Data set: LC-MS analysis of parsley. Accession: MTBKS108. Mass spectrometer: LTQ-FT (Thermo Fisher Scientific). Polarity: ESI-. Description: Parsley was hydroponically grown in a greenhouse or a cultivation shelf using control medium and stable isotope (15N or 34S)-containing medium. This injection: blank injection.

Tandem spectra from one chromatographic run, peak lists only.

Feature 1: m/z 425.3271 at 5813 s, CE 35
407.3589; 100 / 363.3420; 56
389.4074; 24 / 381.4001; 12
406.7491; 8

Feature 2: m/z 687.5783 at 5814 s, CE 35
642.6533; 100 / 670.2443; 7
471.4907; 5

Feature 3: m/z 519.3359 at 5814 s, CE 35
501.3655; 100 / 503.4049; 48
475.3231; 46 / 502.4766; 39
265.1224; 15 / 504.2336; 12
476.3753; 8

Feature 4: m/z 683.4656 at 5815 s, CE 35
277.1901; 100 / 255.3226; 49
279.2869; 37 / 665.6054; 27
423.1910; 24 / 664.6354; 15
553.6843; 8 / 625.4703; 7
446.3271; 7 / 598.9014; 6
445.3402; 6 / 667.5502; 6
636.6843; 6 / 647.7752; 6
253.3053; 5 / 555.5818; 5
355.1985; 5 / 275.3378; 4
575.5339; 4

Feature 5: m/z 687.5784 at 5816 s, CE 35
642.6906; 100 / 670.1949; 6
669.0958; 5 / 671.1919; 4

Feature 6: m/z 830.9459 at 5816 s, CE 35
812.3671; 100 / 815.6090; 77
701.4432; 64 / 785.3835; 61
330.9781; 52 / 553.4521; 48
577.4322; 46 / 269.0658; 41
391.1990; 40 / 770.5015; 32
787.1386; 25 / 705.1938; 24
784.7161; 24 / 765.0915; 22
762.3762; 21 / 281.0549; 20
381.1354; 19 / 230.9836; 18
575.4208; 18 / 481.2280; 18
813.2123; 17 / 617.3132; 16

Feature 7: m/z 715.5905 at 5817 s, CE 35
699.6147; 100 / 461.4039; 50
479.1944; 7 / 697.7586; 4

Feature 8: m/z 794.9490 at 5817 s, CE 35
731.0398; 100 / 748.4995; 42
776.5873; 4

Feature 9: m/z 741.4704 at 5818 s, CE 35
505.3659; 100 / 277.3193; 11

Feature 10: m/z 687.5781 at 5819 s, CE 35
641.7423; 100 / 641.1245; 9

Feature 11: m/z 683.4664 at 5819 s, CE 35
277.2535; 100 / 279.1942; 39
637.1476; 20 / 664.8110; 15
423.3749; 9 / 605.4628; 9
647.1925; 8 / 667.1100; 8
665.4933; 7 / 253.2623; 7
663.1401; 5 / 639.5956; 5
664.1759; 5 / 579.6711; 4

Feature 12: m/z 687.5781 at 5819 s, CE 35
642.7454; 100 / 642.0582; 31
670.4628; 6 / 672.3554; 6
628.3105; 4 / 671.6645; 4

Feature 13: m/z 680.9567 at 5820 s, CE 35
662.7148; 100 / 663.8014; 28
621.7880; 26 / 644.5687; 23
495.4060; 21 / 281.1125; 21
620.9645; 20 / 636.3812; 20
609.5528; 19 / 634.7182; 18
219.1079; 17 / 419.2804; 15
637.3887; 14 / 661.2731; 13
652.0947; 13 / 438.5101; 13
508.5703; 12 / 502.1613; 12
383.1639; 12 / 507.6718; 12
380.9991; 12 / 581.1294; 11

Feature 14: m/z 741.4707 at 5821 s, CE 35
505.3751; 100 / 277.3486; 14

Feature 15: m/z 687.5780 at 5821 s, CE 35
641.6292; 100 / 669.6346; 6

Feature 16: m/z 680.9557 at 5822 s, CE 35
662.6414; 100 / 636.2097; 40
281.1361; 32 / 637.2641; 31
619.8707; 26 / 644.1785; 26
663.5659; 23 / 633.9227; 22
640.8591; 21 / 645.6401; 21
639.1751; 21 / 501.4075; 17
613.2845; 17 / 634.9360; 17
660.3503; 15 / 480.7303; 15
534.7140; 15 / 319.1967; 14
381.0919; 14 / 592.3454; 14
564.5266; 13 / 409.7245; 12

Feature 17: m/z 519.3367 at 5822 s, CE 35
501.4561; 100 / 503.3791; 46
475.3254; 34 / 502.4030; 31
504.4596; 14 / 265.0760; 12
476.4266; 9 / 478.1597; 4

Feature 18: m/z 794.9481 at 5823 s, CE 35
730.9966; 100 / 748.4688; 40
776.3652; 6

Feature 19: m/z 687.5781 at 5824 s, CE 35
641.5992; 100 / 669.1568; 6
281.3512; 5 / 643.3983; 4

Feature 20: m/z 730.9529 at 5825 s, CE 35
712.5467; 100 / 713.5234; 79
280.9748; 57 / 481.0499; 55
431.1465; 54 / 330.7656; 52
685.3432; 50 / 683.7651; 39
425.2721; 35 / 531.1880; 35
684.6346; 35 / 381.0671; 31
539.2137; 31 / 709.9147; 30
669.8113; 29 / 319.1902; 28
700.0327; 28 / 418.9962; 28
531.8361; 27 / 714.6967; 27
686.7462; 27 / 219.0504; 27

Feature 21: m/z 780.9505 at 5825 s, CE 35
762.6873; 100 / 736.1342; 17
734.0709; 15 / 762.0244; 11
580.9341; 10 / 382.9561; 8
381.1151; 8 / 745.0737; 7
761.2584; 7 / 708.5500; 7
281.1131; 7 / 737.2011; 6
219.1893; 6 / 331.1424; 6
722.7468; 6 / 749.1542; 5
684.8145; 5 / 411.1920; 4
719.7415; 4 / 520.6003; 4

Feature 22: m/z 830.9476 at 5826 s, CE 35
770.5405; 100 / 784.4185; 38
815.4069; 36 / 792.4048; 35
380.9987; 32 / 553.5717; 32
630.7775; 31 / 740.3575; 31
655.6020; 27 / 762.7169; 27
813.6208; 26 / 773.8148; 23
494.4467; 21 / 566.2886; 21
781.0532; 20 / 507.4020; 18
297.3505; 18 / 571.3810; 17
311.0642; 17 / 551.1499; 16
391.3067; 16 / 712.6305; 15

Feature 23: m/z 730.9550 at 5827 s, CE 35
712.4802; 100 / 713.4246; 90
381.0122; 73 / 281.0159; 51
481.1160; 39 / 650.4305; 35
629.8652; 34 / 694.3053; 33
666.6076; 25 / 330.9498; 22
684.2832; 21 / 715.7701; 20
572.2743; 18 / 534.9550; 17
670.3830; 16 / 668.6964; 16
676.2935; 15 / 495.2234; 15
686.2477; 15 / 687.7085; 15
218.9488; 14 / 632.6636; 14

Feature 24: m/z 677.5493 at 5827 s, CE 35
659.5978; 100 / 613.1905; 21
633.6487; 18 / 615.9243; 18
641.6830; 16 / 609.1058; 13
631.4575; 11 / 660.6668; 11
610.8004; 9 / 617.6647; 7
589.4243; 6 / 551.4877; 5
632.8037; 4 / 614.8304; 4
625.0473; 4

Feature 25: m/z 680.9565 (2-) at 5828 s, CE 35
662.6230; 100 / 663.6644; 35
661.1299; 32 / 621.7353; 24
218.9914; 24 / 331.1312; 22
431.1930; 19 / 620.6176; 19
281.0439; 17 / 335.3628; 16
381.1040; 15 / 445.3424; 14
603.4000; 14 / 279.1089; 12
547.8038; 12 / 520.4130; 10
646.8184; 10 / 567.2453; 10
579.6194; 9 / 550.4680; 9
575.8410; 9 / 636.5842; 9

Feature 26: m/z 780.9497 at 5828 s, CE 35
762.5489; 100 / 737.4910; 11
763.5074; 9 / 581.1214; 8
734.9951; 8 / 736.7065; 7
637.8013; 7 / 678.7316; 7
720.6588; 6 / 744.6200; 6
561.8644; 6 / 760.6671; 5
695.4641; 5

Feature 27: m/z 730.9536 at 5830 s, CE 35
531.0414; 100 / 280.9530; 71
712.6302; 71 / 431.1385; 66
369.2017; 65 / 477.3860; 60
331.1242; 53 / 713.3905; 50
684.1019; 47 / 686.6228; 43
381.1245; 43 / 581.1015; 42
481.1972; 41 / 714.5067; 41
418.8945; 39 / 269.0115; 38
408.2824; 33 / 673.9589; 33
583.3464; 32 / 670.9892; 30
626.2298; 28 / 687.7177; 28

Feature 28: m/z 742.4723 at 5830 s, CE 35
505.3077; 100 / 506.3425; 54
412.2631; 44 / 277.3087; 14
724.5590; 6 / 697.5190; 5

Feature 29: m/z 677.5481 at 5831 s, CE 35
659.6450; 100 / 609.1321; 33
615.6650; 29 / 633.1729; 18
641.6149; 13 / 617.6804; 13
631.6346; 12 / 643.3459; 12
658.6408; 11 / 649.8538; 11
639.2794; 10 / 591.8002; 8
603.4316; 8 / 633.9920; 7
377.2861; 7 / 585.4391; 7
614.1708; 7 / 630.6957; 7
623.1828; 7 / 617.0285; 6
326.0549; 6 / 475.1657; 6

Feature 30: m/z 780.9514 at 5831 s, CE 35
762.5237; 100 / 763.5516; 42
381.0051; 26 / 609.0211; 22
331.1324; 18 / 734.6109; 16
735.9488; 11 / 718.9710; 10
721.6898; 9 / 720.9407; 8
713.1706; 8 / 369.3518; 7
680.5201; 7 / 722.8032; 7
761.1002; 6 / 367.4208; 6
706.5692; 6 / 690.6211; 6
677.3228; 5 / 581.4512; 5
450.2347; 4 / 480.9977; 4

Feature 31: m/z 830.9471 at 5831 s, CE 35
784.6578; 100 / 812.7354; 97
331.0446; 77 / 815.4845; 46
776.8009; 43 / 577.3229; 40
786.4364; 37 / 381.2843; 37
479.9485; 33 / 553.1898; 28
700.1697; 28 / 743.1528; 27
790.2542; 25 / 769.7621; 24
468.3603; 23 / 802.8838; 21
785.3504; 21 / 827.3536; 17
746.3318; 17 / 284.1190; 16
795.6583; 15 / 727.0869; 15

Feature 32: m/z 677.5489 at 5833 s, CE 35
659.5620; 100 / 633.4417; 49
615.7726; 41 / 641.1619; 39
631.2784; 35 / 643.4308; 20
614.2523; 17 / 473.3072; 14
603.8415; 13 / 620.0209; 13
561.7084; 13 / 549.0511; 12
617.7581; 11 / 612.9968; 11
577.6094; 10 / 567.1448; 10
660.5446; 10 / 641.7633; 9
581.1308; 9 / 609.2613; 9
645.2266; 8 / 588.8850; 8

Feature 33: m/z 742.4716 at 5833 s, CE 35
505.3284; 100 / 412.3409; 51
506.2821; 42 / 277.2305; 12
724.5515; 11 / 278.2120; 5

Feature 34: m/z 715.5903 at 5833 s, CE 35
699.6810; 100 / 461.3582; 50
697.5300; 6 / 669.5027; 5
479.4151; 4

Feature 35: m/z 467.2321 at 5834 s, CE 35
449.2882; 100 / 450.3104; 24
423.4923; 4

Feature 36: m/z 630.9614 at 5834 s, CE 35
612.4346; 100 / 613.3555; 74
281.0254; 60 / 585.1505; 54
587.5855; 45 / 331.1547; 37
570.7759; 35 / 319.1700; 34
602.2871; 30 / 380.8643; 28
610.9518; 26 / 515.8979; 25
387.4788; 24 / 504.2166; 24
584.1791; 24 / 564.9300; 22
597.5906; 20 / 595.1462; 18
586.4279; 17 / 360.0576; 17
559.9863; 15 / 553.6198; 15

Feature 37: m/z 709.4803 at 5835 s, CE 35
279.2871; 100 / 280.3175; 25
447.2831; 16

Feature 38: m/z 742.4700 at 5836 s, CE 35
505.3007; 100 / 506.3508; 41
412.3187; 38 / 277.3253; 14
698.1576; 6 / 724.3806; 6
723.3043; 6 / 278.2485; 4
253.2048; 4

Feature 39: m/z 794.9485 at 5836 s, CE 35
730.8726; 100 / 748.4277; 39

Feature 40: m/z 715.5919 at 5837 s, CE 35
699.6920; 100 / 461.3411; 48
669.4534; 8 / 479.3427; 6
697.2335; 4

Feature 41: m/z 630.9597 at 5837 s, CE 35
612.3287; 100 / 613.3904; 71
380.8264; 60 / 585.4387; 35
602.1416; 25 / 556.4103; 23
543.7664; 22 / 564.7715; 20
584.4617; 20 / 367.3644; 18
519.5412; 17 / 281.1975; 16
368.8109; 16 / 586.1732; 16
614.2459; 15 / 372.4449; 15
331.1268; 13 / 571.9384; 13
431.2487; 12 / 517.2770; 12
359.8993; 12 / 568.6789; 12

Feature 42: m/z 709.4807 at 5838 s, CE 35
279.2497; 100 / 280.2455; 28
447.1919; 10 / 448.3174; 6
691.8171; 5

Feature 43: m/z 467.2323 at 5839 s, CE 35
449.2823; 100 / 450.2417; 19
405.5002; 5 / 423.3961; 5
451.3015; 4

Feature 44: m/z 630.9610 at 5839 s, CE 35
612.3342; 100 / 613.3887; 99
331.0267; 62 / 611.1616; 48
571.5231; 46 / 281.0554; 45
586.4332; 41 / 595.2332; 36
573.1506; 32 / 430.9966; 31
584.2421; 29 / 602.4887; 26
461.3757; 24 / 575.6811; 24
562.2250; 24 / 462.3293; 23
460.0248; 22 / 598.5851; 22
585.2911; 20 / 511.4954; 17
381.0451; 16 / 587.1887; 16

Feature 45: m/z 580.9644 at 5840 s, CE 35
563.5075; 100 / 562.6378; 77
536.4058; 68 / 518.5117; 35
519.5248; 31 / 537.6025; 31
560.9869; 27 / 521.3642; 27
331.1493; 25 / 534.5037; 20
491.2551; 20 / 427.2664; 19
512.3415; 14 / 281.1091; 14
535.3003; 13 / 403.3028; 13
507.3885; 12 / 325.2264; 12
341.2146; 12 / 426.3993; 11
433.3787; 10 / 513.3834; 10

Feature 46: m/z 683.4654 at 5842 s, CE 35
277.1750; 100 / 665.3627; 28
423.3906; 24 / 253.2229; 19
623.5608; 11 / 639.2567; 8
310.8430; 7 / 647.1705; 7
622.6942; 7 / 608.2501; 6
539.2226; 6 / 637.1629; 6
614.9249; 5 / 281.0805; 5
466.3284; 5 / 551.6786; 5
611.7925; 5 / 410.3995; 4

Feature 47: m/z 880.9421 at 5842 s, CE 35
842.7158; 100 / 862.5958; 68
330.7900; 65 / 844.3865; 56
630.9660; 49 / 750.4837; 44
633.6237; 42 / 340.1531; 35
381.2094; 34 / 834.8607; 33
681.0744; 33 / 864.4832; 33
626.5994; 29 / 816.5870; 23
730.6219; 23 / 757.4032; 22
836.5211; 20 / 863.5756; 18
470.9020; 17 / 644.6898; 15
828.3354; 14 / 519.2048; 13

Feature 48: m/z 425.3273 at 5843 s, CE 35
407.3246; 100 / 363.3858; 58
389.3194; 22 / 381.3247; 13
405.0281; 8 / 367.4241; 8
339.3763; 6 / 380.6707; 6
365.4457; 5 / 337.3881; 5

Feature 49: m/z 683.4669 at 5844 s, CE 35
277.2498; 100 / 255.2844; 65
279.3434; 28 / 665.4850; 23
253.1631; 14 / 423.2562; 13
664.6181; 12 / 622.9232; 11
639.1816; 10 / 426.0611; 9
666.9922; 8 / 648.5853; 7
637.1830; 6 / 421.3740; 6
335.1772; 6 / 497.4940; 6
662.7665; 5 / 639.8093; 5
615.0535; 5 / 655.6829; 4

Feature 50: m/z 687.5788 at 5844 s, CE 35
642.6854; 100 / 641.9478; 24
670.2235; 9 / 671.4416; 7
652.6677; 6 / 673.3171; 5

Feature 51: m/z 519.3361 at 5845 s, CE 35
501.3462; 100 / 475.4520; 51
503.3413; 41 / 502.3920; 37
504.2927; 17 / 476.3414; 16
265.0694; 14 / 463.3392; 5

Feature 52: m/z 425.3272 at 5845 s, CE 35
407.3380; 100 / 363.4494; 39
381.2939; 18 / 389.3533; 13
337.2593; 6 / 365.2432; 4

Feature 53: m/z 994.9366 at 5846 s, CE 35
931.0233; 100 / 976.2615; 14
695.2158; 10 / 950.8113; 9
958.8605; 7 / 850.9381; 7
977.2212; 5 / 874.7478; 5

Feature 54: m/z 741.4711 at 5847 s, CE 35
505.2394; 100 / 277.3026; 12
487.2243; 4

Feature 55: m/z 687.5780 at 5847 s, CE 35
641.6489; 100 / 671.2423; 5
669.2336; 4

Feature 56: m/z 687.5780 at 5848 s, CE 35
642.6701; 100 / 670.3030; 12
671.9011; 9 / 669.6075; 8
601.7133; 6 / 628.5576; 5

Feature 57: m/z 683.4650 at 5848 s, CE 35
277.3435; 100 / 255.1637; 43
664.9404; 18 / 423.1840; 15
665.7027; 13 / 253.1926; 13
622.8704; 9 / 445.3738; 9
455.0928; 8 / 649.5151; 8
637.1870; 8 / 639.5039; 7
648.4396; 6 / 618.2693; 6
621.5606; 5 / 662.7842; 5
562.8742; 5 / 579.2318; 5
359.1732; 5 / 357.1465; 5
607.6470; 5 / 427.2936; 5

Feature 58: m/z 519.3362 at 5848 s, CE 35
501.3826; 100 / 502.4684; 41
503.3881; 40 / 475.3408; 38
265.0423; 15 / 504.4883; 15
476.4550; 11 / 463.2178; 5
473.3072; 4 / 477.4175; 4

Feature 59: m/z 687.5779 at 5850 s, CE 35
641.6341; 100 / 669.3335; 8

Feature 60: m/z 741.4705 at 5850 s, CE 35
505.3489; 100 / 277.2660; 10
697.6048; 8
